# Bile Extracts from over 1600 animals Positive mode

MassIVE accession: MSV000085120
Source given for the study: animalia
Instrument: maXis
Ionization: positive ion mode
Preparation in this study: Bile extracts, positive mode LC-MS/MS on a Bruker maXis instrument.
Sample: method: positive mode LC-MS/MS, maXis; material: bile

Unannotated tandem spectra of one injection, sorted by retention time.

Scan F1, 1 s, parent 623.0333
623.0326 | 100
540.0057 | 94
477.9886 | 41
558.0148 | 32
393.9703 | 22
475.9944 | 21
413.9779 | 18
455.9881 | 17
331.9525 | 13
541.0088 | 12
415.9691 | 12
351.9600 | 9
457.9832 | 8
559.0181 | 6
287.9486 | 6
289.9441 | 6
125.9928 | 5
353.9536 | 5

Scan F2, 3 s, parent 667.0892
622.0256 | 100
621.9134 | 25
540.0110 | 18
623.0258 | 11
558.0329 | 7
455.9979 | 6
624.0458 | 5
374.9346 | 5
225.0498 | 5
557.9902 | 5

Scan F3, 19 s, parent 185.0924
141.0670 | 100
123.0566 | 90
95.0622 | 42
124.0597 | 15
142.0679 | 12
125.0019 | 11
137.0746 | 9
185.0920 | 8
96.0718 | 7
98.9867 | 6
110.0692 | 6
97.0793 | 6
109.0820 | 6
152.0855 | 5
123.0932 | 5
110.0550 | 5
116.0695 | 4
125.0768 | 3

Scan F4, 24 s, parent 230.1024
142.0879 | 100
114.0550 | 21
98.0624 | 11
194.0841 | 10
143.0884 | 9
124.0812 | 7
153.0322 | 6
142.0473 | 6
151.1202 | 5
167.0851 | 5
153.0726 | 5
200.1066 | 5
110.0733 | 5
116.0720 | 5
111.0562 | 5
97.0294 | 5
138.0565 | 5
136.0775 | 4

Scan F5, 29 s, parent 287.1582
287.1588 | 100
125.0730 | 40
155.0825 | 28
137.0730 | 28
95.0622 | 14
138.0237 | 14
269.1417 | 12
239.1413 | 9
209.1278 | 8
109.0788 | 7
181.0984 | 6
156.0894 | 6
270.0627 | 6
111.0552 | 6
183.0753 | 5
252.0553 | 5
168.0654 | 5
193.1378 | 5

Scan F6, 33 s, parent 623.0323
540.0056 | 100
623.0317 | 88
477.9853 | 37
558.0182 | 35
455.9895 | 22
393.9701 | 21
475.9934 | 20
413.9732 | 14
541.0065 | 13
415.9714 | 12
331.9547 | 11
289.9422 | 10
351.9558 | 10
457.9827 | 7
353.9593 | 7
395.9619 | 6
478.9798 | 5
333.9510 | 5

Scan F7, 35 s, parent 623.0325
540.0063 | 100
623.0307 | 93
477.9869 | 43
558.0203 | 37
475.9936 | 25
455.9864 | 20
393.9680 | 19
415.9712 | 16
413.9803 | 15
541.0126 | 12
331.9555 | 11
351.9590 | 9
289.9414 | 8
269.9396 | 7
353.9545 | 6
457.9776 | 6
290.9287 | 6
395.9659 | 5

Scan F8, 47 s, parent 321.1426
321.1432 | 100
155.0833 | 53
103.0572 | 32
137.0710 | 28
173.0918 | 27
303.1347 | 22
125.0709 | 22
107.0530 | 16
131.0531 | 11
243.1085 | 11
284.1502 | 11
273.1267 | 11
242.1043 | 8
111.0556 | 7
215.1137 | 6
260.0813 | 6
119.0657 | 6
244.1174 | 6

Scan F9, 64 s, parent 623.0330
540.0061 | 100
623.0330 | 99
477.9896 | 41
558.0138 | 35
393.9684 | 28
475.9925 | 27
455.9894 | 21
413.9764 | 17
415.9696 | 16
331.9541 | 14
541.0123 | 12
351.9628 | 9
289.9446 | 9
287.9467 | 7
457.9850 | 7
478.9804 | 6
125.9923 | 6
373.9664 | 6

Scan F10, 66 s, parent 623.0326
540.0068 | 100
623.0311 | 89
477.9906 | 41
558.0167 | 32
393.9709 | 23
475.9921 | 22
455.9854 | 22
413.9767 | 16
331.9529 | 13
415.9739 | 13
541.0115 | 12
351.9615 | 10
289.9449 | 7
457.9847 | 6
290.9284 | 5
333.9482 | 5
559.0135 | 5
291.9378 | 5

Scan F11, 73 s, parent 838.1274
622.0323 | 100
217.1013 | 30
144.0818 | 22
623.0367 | 12
624.0337 | 6
218.1048 | 5
621.8806 | 5
621.9178 | 4
622.9578 | 4
558.0246 | 4
145.0855 | 4
540.0215 | 3

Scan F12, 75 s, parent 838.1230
622.0297 | 100
144.0832 | 38
217.0991 | 35
623.0375 | 12
621.9162 | 6
624.0275 | 4

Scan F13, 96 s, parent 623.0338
540.0061 | 100
623.0320 | 90
477.9889 | 38
558.0174 | 31
393.9702 | 26
475.9974 | 23
455.9861 | 20
413.9795 | 17
415.9722 | 15
331.9530 | 11
351.9607 | 10
541.0075 | 9
457.9861 | 9
289.9427 | 9
395.9660 | 6
478.9911 | 6
125.9948 | 6
269.9374 | 5

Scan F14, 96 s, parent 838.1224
622.0300 | 100
144.0829 | 33
217.0966 | 32
623.0322 | 17
621.9037 | 5
218.1004 | 5
540.0102 | 3

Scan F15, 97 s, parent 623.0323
540.0046 | 100
623.0323 | 99
477.9871 | 41
558.0191 | 34
393.9702 | 25
455.9855 | 24
475.9938 | 21
413.9742 | 15
541.0118 | 13
415.9731 | 12
331.9543 | 11
289.9437 | 9
351.9628 | 8
329.9558 | 6
559.0164 | 6
373.9643 | 6
333.9513 | 5
269.9405 | 5

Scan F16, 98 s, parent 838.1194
622.0294 | 100
217.0984 | 28
144.0827 | 26
623.0326 | 14
218.0955 | 5
145.0866 | 4

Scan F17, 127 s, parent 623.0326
540.0063 | 100
623.0305 | 95
477.9884 | 40
558.0186 | 35
393.9717 | 25
475.9931 | 25
455.9860 | 22
541.0079 | 16
415.9740 | 16
413.9771 | 15
331.9539 | 10
351.9592 | 10
289.9430 | 8
457.9835 | 7
395.9676 | 6
291.9439 | 6
353.9579 | 5
329.9594 | 5

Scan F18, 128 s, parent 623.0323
540.0080 | 100
623.0317 | 87
477.9891 | 38
558.0166 | 34
475.9953 | 23
393.9705 | 23
455.9863 | 21
415.9711 | 16
413.9741 | 15
331.9520 | 13
541.0090 | 12
351.9593 | 9
457.9828 | 9
289.9456 | 8
395.9590 | 5
287.9496 | 5
478.9868 | 5
290.9253 | 5

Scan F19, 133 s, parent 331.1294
169.0768 | 100
331.1272 | 39
170.0726 | 16
169.0302 | 12
241.0968 | 12
242.1013 | 9
272.1020 | 8
127.0405 | 7
105.0347 | 7
168.0714 | 6
95.0148 | 6
240.0860 | 5
95.0321 | 5
170.0492 | 5
271.1076 | 5
98.1032 | 5
98.0616 | 4
164.0736 | 4

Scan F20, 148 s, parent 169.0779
169.0767 | 100
115.0565 | 13
98.0643 | 4
141.0582 | 4
116.0552 | 3

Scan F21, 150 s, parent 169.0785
169.0780 | 100
115.0498 | 11
98.0620 | 10
107.0448 | 4
120.9794 | 4
130.0733 | 4
142.0615 | 4
143.0722 | 3

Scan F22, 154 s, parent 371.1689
121.0429 | 100
122.0474 | 11
188.1153 | 11
148.0787 | 10
251.1407 | 8
285.0072 | 8
212.0820 | 7
167.0320 | 7
329.0308 | 7
250.0691 | 6
180.0683 | 6
210.0743 | 6
135.0868 | 6
346.9495 | 6
371.1661 | 6
113.1189 | 6
258.1140 | 6
300.0343 | 6

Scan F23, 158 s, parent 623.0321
623.0330 | 100
540.0045 | 100
558.0162 | 38
477.9878 | 36
393.9680 | 25
455.9898 | 20
475.9940 | 19
413.9754 | 15
415.9734 | 15
331.9523 | 11
541.0084 | 10
457.9887 | 8
351.9574 | 8
353.9531 | 6
478.9795 | 6
395.9716 | 5
290.9249 | 5
289.9450 | 5

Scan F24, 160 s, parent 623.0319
540.0078 | 100
623.0322 | 88
477.9888 | 37
558.0164 | 35
475.9974 | 23
393.9686 | 21
413.9762 | 17
455.9886 | 17
415.9750 | 15
331.9537 | 14
541.0135 | 10
351.9586 | 8
289.9421 | 8
457.9781 | 7
395.9665 | 6
478.9861 | 6
353.9564 | 5
290.9248 | 5

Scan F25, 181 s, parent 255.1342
241.1191 | 100
127.0523 | 23
242.1210 | 20
109.0416 | 10
240.1990 | 10
223.1121 | 6
144.0976 | 5
213.0903 | 4
126.0937 | 4
110.0352 | 4
212.0948 | 3
196.1153 | 3
223.0804 | 3

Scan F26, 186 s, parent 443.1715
363.2147 | 100
345.2045 | 24
163.1144 | 22
364.2155 | 18
267.1691 | 15
265.1607 | 11
145.1037 | 10
283.1702 | 9
227.1288 | 9
119.0868 | 8
173.0963 | 7
211.1028 | 7
241.1585 | 7
161.0992 | 6
249.1620 | 6
346.2132 | 6
225.1267 | 6
191.1049 | 6

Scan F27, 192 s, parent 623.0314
540.0059 | 100
623.0328 | 90
477.9886 | 41
558.0155 | 37
475.9936 | 24
393.9698 | 22
455.9864 | 20
331.9556 | 16
413.9740 | 14
415.9723 | 14
540.9994 | 10
351.9591 | 9
289.9415 | 8
457.9845 | 7
329.9583 | 6
287.9460 | 6
395.9653 | 6
559.0215 | 6

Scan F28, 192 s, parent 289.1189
275.1024 | 100
131.0461 | 21
103.0565 | 20
127.0483 | 20
276.1028 | 15
109.0425 | 14
107.0526 | 11
178.0909 | 10
120.0587 | 8
175.0848 | 8
257.0674 | 7
105.0411 | 7
258.1175 | 7
202.1127 | 7
225.1077 | 7
158.0508 | 6
212.1299 | 6
111.0585 | 6

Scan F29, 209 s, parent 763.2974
393.1399 | 100
394.1452 | 24
227.1151 | 11
395.1481 | 4

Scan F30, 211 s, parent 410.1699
121.0305 | 100
290.1460 | 78
227.1182 | 74
162.0570 | 71
130.0669 | 37
120.0467 | 28
228.1187 | 19
116.0720 | 18
158.0619 | 17
291.1472 | 14
163.0573 | 13
115.0905 | 11
122.0334 | 11
235.1094 | 10
164.0694 | 9
250.0851 | 9
233.0932 | 8
176.0764 | 8

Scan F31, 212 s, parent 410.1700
121.0292 | 100
162.0548 | 76
227.1190 | 70
130.0663 | 70
120.0468 | 50
290.1505 | 46
116.0705 | 16
158.0594 | 15
133.0987 | 13
291.1508 | 10
122.0331 | 9
235.1017 | 8
115.0915 | 7
228.1209 | 7
163.0617 | 7
236.0889 | 6
131.0676 | 6
353.1814 | 6

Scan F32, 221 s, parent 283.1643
241.1159 | 100
139.0874 | 13
226.0702 | 12
210.1049 | 12
223.1083 | 11
227.1254 | 11
238.0926 | 10
127.0469 | 8
242.1070 | 8
255.1049 | 8
126.0698 | 8
147.0827 | 7
157.0982 | 7
176.0881 | 6
225.0742 | 6
158.1211 | 6
184.0794 | 5
268.0477 | 5

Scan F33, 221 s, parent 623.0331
540.0039 | 100
623.0312 | 93
477.9888 | 40
558.0175 | 37
475.9924 | 27
393.9714 | 26
455.9864 | 23
415.9692 | 17
413.9752 | 16
541.0110 | 16
351.9584 | 14
331.9525 | 12
289.9446 | 9
478.9757 | 6
395.9671 | 6
373.9574 | 6
333.9521 | 5
329.9563 | 5

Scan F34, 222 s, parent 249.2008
240.1962 | 100
222.1839 | 34
241.1981 | 13
240.1453 | 11
159.0856 | 8
133.0699 | 6
122.0322 | 6
118.0696 | 6
242.2075 | 6
104.0921 | 5
221.1224 | 5
188.1208 | 5
200.0368 | 5
223.1909 | 5
110.0719 | 5

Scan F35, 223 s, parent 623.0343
540.0071 | 100
623.0319 | 88
477.9890 | 42
558.0176 | 31
393.9703 | 27
475.9923 | 24
455.9866 | 20
413.9763 | 16
415.9731 | 14
331.9564 | 13
541.0012 | 11
351.9585 | 10
289.9440 | 9
457.9830 | 7
290.9271 | 6
395.9667 | 6
125.9927 | 5
333.9500 | 5

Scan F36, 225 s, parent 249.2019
240.1964 | 100
222.1855 | 29
241.1989 | 16
223.1920 | 6
188.1146 | 4

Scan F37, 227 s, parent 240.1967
240.1953 | 100
222.1886 | 52
197.1276 | 17
171.0951 | 16
115.0511 | 12
157.0757 | 11
223.1845 | 8
212.1160 | 8
188.9633 | 8
95.0924 | 7
126.0291 | 7
199.0863 | 6
201.0435 | 6
162.0853 | 6
237.1560 | 6

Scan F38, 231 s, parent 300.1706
105.0716 | 100
126.0667 | 89
133.0667 | 76
240.1107 | 69
241.1143 | 15
134.0701 | 9
127.0601 | 8
115.0541 | 7
261.0896 | 7
126.0452 | 7
171.1154 | 6
136.0887 | 6
150.1000 | 5
119.0925 | 5
176.1050 | 5
157.0916 | 5
149.0579 | 5
255.0964 | 5

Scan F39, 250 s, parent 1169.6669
596.3236 | 100
578.3091 | 94
520.3106 | 43
579.3086 | 37
560.3005 | 36
597.3329 | 31
594.3022 | 27
538.3118 | 23
539.3156 | 20
521.2975 | 16
542.2767 | 16
598.3174 | 15
556.3323 | 14
576.2966 | 14
557.3333 | 13
578.2170 | 11
574.3318 | 10
590.3405 | 10

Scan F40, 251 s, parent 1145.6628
520.3080 | 100
538.3193 | 48
521.3113 | 33
554.3129 | 32
536.3036 | 31
572.3239 | 23
556.3289 | 21
502.2955 | 18
574.3383 | 15
539.3201 | 14
518.2946 | 13
555.3165 | 11
537.3068 | 11
573.3340 | 10
522.3084 | 8
557.3307 | 7
503.3001 | 6
575.3448 | 5

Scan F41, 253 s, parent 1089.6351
520.3076 | 100
556.3295 | 51
538.3195 | 39
502.2953 | 36
521.3123 | 31
574.3401 | 24
557.3337 | 16
539.3216 | 14
503.3010 | 12
522.3088 | 10
575.3452 | 8
462.2671 | 6
518.2937 | 5
558.3329 | 5
480.2789 | 4
540.3179 | 4
253.1967 | 3
504.2958 | 3

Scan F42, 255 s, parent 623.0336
623.0324 | 100
540.0075 | 99
477.9897 | 40
558.0178 | 30
475.9931 | 23
393.9699 | 22
455.9884 | 20
413.9751 | 14
415.9735 | 14
541.0107 | 12
331.9547 | 10
351.9601 | 9
289.9402 | 6
457.9810 | 6
478.9849 | 5
353.9574 | 5
269.9346 | 5
287.9454 | 4

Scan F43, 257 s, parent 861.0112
520.3080 | 100
556.3292 | 50
538.3184 | 44
502.2978 | 40
521.3117 | 33
574.3381 | 26
557.3317 | 16
539.3224 | 15
503.3010 | 13
575.3428 | 10
522.3107 | 9
253.1943 | 5
558.3308 | 5
504.3011 | 4
540.3218 | 4
236.0573 | 3
264.0894 | 3
576.3460 | 3

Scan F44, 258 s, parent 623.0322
540.0051 | 100
623.0315 | 96
477.9896 | 37
558.0162 | 32
475.9893 | 22
393.9702 | 21
455.9874 | 19
413.9753 | 14
541.0096 | 13
415.9730 | 11
331.9524 | 10
351.9597 | 9
289.9430 | 7
457.9807 | 6
353.9554 | 5
395.9655 | 5
287.9497 | 4
478.9809 | 4

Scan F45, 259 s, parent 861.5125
520.3076 | 100
556.3296 | 57
538.3187 | 45
502.2967 | 43
521.3117 | 34
574.3407 | 29
557.3339 | 18
539.3213 | 15
503.3003 | 14
522.3087 | 12
575.3442 | 10
558.3313 | 6
540.3215 | 5
253.1951 | 5
504.3012 | 4
576.3455 | 3
236.0584 | 3
264.0898 | 3

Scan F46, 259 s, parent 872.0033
596.3223 | 100
520.3085 | 76
502.2982 | 32
556.3278 | 31
597.3285 | 31
538.3199 | 29
578.3128 | 24
521.3116 | 22
574.3417 | 18
598.3264 | 13
539.3250 | 13
557.3331 | 12
503.2975 | 11
579.3214 | 8
560.3039 | 8
522.3107 | 7
575.3448 | 5
253.1982 | 3

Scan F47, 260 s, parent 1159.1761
596.3207 | 100
574.3405 | 78
556.3312 | 69
520.3102 | 44
538.3177 | 34
597.3265 | 33
557.3342 | 23
575.3441 | 22
1147.6812 | 18
521.3123 | 12
598.3237 | 11
539.3215 | 11
502.2994 | 11
578.3106 | 9
558.3319 | 7
576.3448 | 7
1148.6842 | 6
1149.6849 | 5

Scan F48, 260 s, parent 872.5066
596.3221 | 100
520.3070 | 63
597.3248 | 32
556.3303 | 30
538.3200 | 28
502.2972 | 26
578.3126 | 24
521.3103 | 23
574.3417 | 18
557.3368 | 12
598.3217 | 10
579.3172 | 10
560.3061 | 9
503.2968 | 8
539.3215 | 8
522.3109 | 7
542.2888 | 5
575.3510 | 5

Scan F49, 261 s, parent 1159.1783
596.3230 | 100
556.3280 | 71
574.3406 | 67
520.3071 | 43
538.3190 | 29
597.3227 | 28
575.3418 | 22
557.3307 | 17
1147.6826 | 15
521.3126 | 12
598.3214 | 11
502.2990 | 10
539.3201 | 10
558.3297 | 8
576.3420 | 8
1148.6887 | 7
578.3087 | 6
522.3052 | 5

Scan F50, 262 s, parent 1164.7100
520.3085 | 100
574.3422 | 95
556.3309 | 89
596.3241 | 74
538.3187 | 59
557.3304 | 36
502.2978 | 36
521.3120 | 33
575.3411 | 29
539.3217 | 20
578.3126 | 19
597.3307 | 17
503.3014 | 14
591.3666 | 13
576.3413 | 10
522.3105 | 10
558.3344 | 8
560.3028 | 8

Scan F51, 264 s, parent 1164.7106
574.3402 | 100
596.3222 | 78
520.3102 | 75
556.3287 | 75
538.3185 | 48
521.3122 | 34
575.3422 | 34
557.3362 | 29
502.2983 | 26
578.3143 | 21
597.3279 | 18
539.3157 | 15
576.3412 | 12
522.3083 | 11
560.3048 | 11
503.3020 | 9
558.3357 | 7
536.3000 | 7

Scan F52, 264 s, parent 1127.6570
520.3077 | 100
556.3282 | 59
574.3409 | 53
538.3188 | 52
521.3121 | 33
502.2970 | 30
518.2930 | 22
557.3358 | 21
575.3440 | 16
539.3251 | 15
522.3109 | 11
503.3021 | 9
558.3291 | 8
596.3236 | 8
576.3386 | 8
519.2941 | 6
536.2967 | 5
540.3185 | 5

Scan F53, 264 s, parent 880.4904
520.3052 | 100
556.3297 | 44
574.3389 | 41
596.3190 | 39
538.3152 | 37
521.3156 | 28
502.2992 | 28
618.3027 | 25
575.3434 | 20
522.3009 | 14
612.2878 | 13
503.2995 | 12
558.2547 | 12
557.3272 | 11
597.3214 | 8
539.3291 | 7
578.3171 | 7
504.2989 | 7

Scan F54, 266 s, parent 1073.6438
520.3090 | 100
574.3388 | 48
556.3328 | 44
538.3214 | 38
521.3127 | 32
502.2916 | 23
557.3320 | 15
575.3435 | 13
539.3264 | 12
522.3142 | 10
264.0873 | 6
503.2993 | 6
576.3348 | 6
253.2026 | 6
540.3217 | 5
126.0239 | 4
558.3299 | 4
596.3278 | 4

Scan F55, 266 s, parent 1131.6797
520.3092 | 100
574.3362 | 80
556.3282 | 55
538.3215 | 52
521.3110 | 36
557.3385 | 32
502.3009 | 26
575.3408 | 23
539.3269 | 18
522.3104 | 18
503.2923 | 11
558.3428 | 9
576.3368 | 8
540.3223 | 8
596.3277 | 8
504.2999 | 7
253.1936 | 6
264.0880 | 5

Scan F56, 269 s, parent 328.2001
296.1755 | 100
256.0150 | 24
147.0806 | 23
297.1797 | 20
253.1168 | 20
117.0723 | 19
233.0332 | 16
240.0971 | 15
251.0473 | 15
153.0720 | 13
254.1206 | 11
199.9864 | 11
152.0643 | 10
215.0294 | 10
196.1458 | 9
194.1362 | 6
286.9973 | 6
115.0606 | 6

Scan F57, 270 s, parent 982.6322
520.3112 | 100
538.3200 | 69
502.2983 | 46
556.3341 | 37
521.3021 | 33
574.3448 | 24
253.1947 | 23
539.3198 | 22
575.3480 | 19
557.3198 | 17
504.2848 | 14
522.3124 | 13
236.0529 | 11
523.3038 | 11
503.2878 | 11
503.2500 | 9
395.2928 | 8
540.3407 | 8

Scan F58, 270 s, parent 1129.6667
520.3087 | 100
556.3307 | 78
574.3396 | 58
538.3185 | 56
521.3115 | 33
557.3339 | 27
502.2972 | 25
539.3222 | 21
575.3464 | 18
522.3102 | 10
576.3438 | 9
503.2939 | 7
540.3187 | 6
596.3233 | 5
558.3419 | 5
264.0875 | 4
253.1918 | 4

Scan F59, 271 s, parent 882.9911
520.3041 | 100
574.3438 | 79
596.3191 | 71
556.3307 | 57
618.3054 | 50
538.3237 | 39
502.2934 | 30
521.3136 | 27
557.3270 | 26
575.3403 | 25
578.3217 | 24
619.3136 | 21
597.3300 | 18
522.3007 | 17
503.3048 | 17
539.3275 | 14
597.2865 | 13
618.2303 | 13

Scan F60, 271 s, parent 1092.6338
520.3086 | 100
538.3152 | 56
556.3298 | 53
574.3455 | 43
521.3115 | 37
557.3246 | 21
596.3210 | 19
502.2968 | 17
575.3450 | 15
539.3254 | 12
556.2551 | 12
503.2853 | 11
578.3090 | 11
540.3145 | 11
253.1953 | 9
574.2586 | 7
576.3424 | 7
536.3107 | 7

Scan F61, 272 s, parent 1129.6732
556.3340 | 100
520.3082 | 97
538.3198 | 58
574.3395 | 55
521.3099 | 39
557.3391 | 36
502.2982 | 28
539.3231 | 22
575.3446 | 18
558.3470 | 11
522.3144 | 11
503.3033 | 9
540.3206 | 8
253.1935 | 7
576.3391 | 6
596.3253 | 5
578.3112 | 5
556.2181 | 5

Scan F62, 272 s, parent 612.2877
612.2895 | 100
594.2878 | 8
256.0145 | 6
556.2581 | 5
610.2504 | 4
293.1836 | 4
168.1005 | 3
595.2670 | 3
274.0312 | 3
557.2616 | 2
150.0860 | 2
253.1895 | 2
379.3120 | 2
576.2413 | 2
542.3137 | 2
578.2829 | 2
267.1744 | 1
243.1408 | 1

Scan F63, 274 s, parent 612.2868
612.2867 | 100
610.2757 | 29
594.2771 | 11
256.0179 | 5
556.2759 | 4
253.2024 | 4
592.2551 | 4
219.9911 | 3
542.3007 | 3
417.2625 | 2
538.2372 | 2
520.3098 | 2
593.2418 | 2
267.1672 | 2
162.0221 | 2
594.0852 | 2
173.1371 | 2
595.2547 | 2

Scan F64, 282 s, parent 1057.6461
522.3234 | 100
540.3344 | 34
523.3264 | 32
504.3139 | 18
464.2812 | 11
541.3385 | 11
524.3265 | 9
558.3436 | 7
505.3170 | 6
542.3358 | 4
465.2848 | 3

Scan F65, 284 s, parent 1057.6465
522.3231 | 100
540.3345 | 35
523.3261 | 33
504.3129 | 21
464.2805 | 14
541.3373 | 11
524.3267 | 9
505.3189 | 7
558.3483 | 6
465.2857 | 4
502.2995 | 4
542.3366 | 4
482.2942 | 3

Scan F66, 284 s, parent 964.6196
522.3227 | 100
523.3268 | 33
504.3128 | 33
540.3341 | 23
505.3175 | 12
524.3306 | 9
502.2972 | 8
541.3396 | 6
558.3411 | 6
126.0223 | 5
520.3120 | 4
236.0591 | 4
464.2763 | 3
264.0928 | 3
506.3182 | 3
323.2736 | 3
379.2925 | 3

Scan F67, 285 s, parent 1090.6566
522.3234 | 100
558.3450 | 45
540.3331 | 37
523.3264 | 33
504.3135 | 22
559.3481 | 14
541.3384 | 11
524.3260 | 10
505.3183 | 8
560.3490 | 4
542.3382 | 4

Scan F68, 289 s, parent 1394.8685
558.3450 | 100
559.3469 | 37
540.3330 | 22
522.3252 | 21
1115.6954 | 13
560.3466 | 11
541.3383 | 8
1116.6934 | 8
523.3233 | 6
1117.6862 | 5
561.3452 | 4
542.3455 | 4

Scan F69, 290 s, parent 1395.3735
558.3450 | 100
559.3497 | 33
540.3360 | 23
522.3239 | 18
1115.6908 | 15
560.3463 | 12
1116.7013 | 8
523.3264 | 6
541.3419 | 5
1117.6954 | 5
561.3542 | 3

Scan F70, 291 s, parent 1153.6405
580.3256 | 100
1081.6003 | 37
581.3312 | 34
596.3022 | 32
1153.6500 | 31
1082.6077 | 26
597.3022 | 16
1083.6040 | 15
522.3314 | 14
602.3049 | 14
562.3152 | 13
578.2823 | 11
1117.6182 | 10
560.2783 | 10
582.3307 | 9
558.3477 | 8
1099.6133 | 8
1135.6235 | 8

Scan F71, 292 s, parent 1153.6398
580.3265 | 100
581.3328 | 44
1081.5952 | 37
596.2950 | 37
1153.6405 | 20
522.3209 | 18
1082.5908 | 18
562.3206 | 16
582.3317 | 15
602.3068 | 13
562.2977 | 12
1136.6260 | 10
1083.5944 | 9
597.3047 | 9
1117.6152 | 9
1099.5865 | 8
597.2706 | 8
1100.6108 | 8

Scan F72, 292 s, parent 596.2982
596.2947 | 100
578.2823 | 14
256.0179 | 13
579.2867 | 6
522.2321 | 4
199.9895 | 4
109.1058 | 4
560.2659 | 3
540.2585 | 3
542.2693 | 3
594.2840 | 3
148.0064 | 2
561.3018 | 2
238.0014 | 2
157.1001 | 2
558.2773 | 2
163.9680 | 2
453.2723 | 2

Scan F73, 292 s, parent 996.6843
522.3260 | 100
558.3423 | 39
523.3282 | 29
504.3075 | 28
540.3288 | 22
505.3176 | 17
524.3219 | 15
236.0553 | 9
559.3600 | 7
541.3430 | 6
379.2953 | 6
559.3019 | 4
520.3040 | 3
522.2112 | 3
542.3513 | 3
274.1146 | 3

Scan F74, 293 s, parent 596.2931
596.2932 | 100
256.0165 | 17
578.2835 | 8
148.0065 | 6
594.2760 | 6
558.2714 | 5
561.2737 | 5
522.2583 | 4
579.2753 | 4
540.2678 | 4
542.2919 | 4
541.2801 | 4
560.2799 | 3
524.2856 | 3
580.2850 | 3
542.2491 | 3
505.2501 | 3
219.9827 | 2
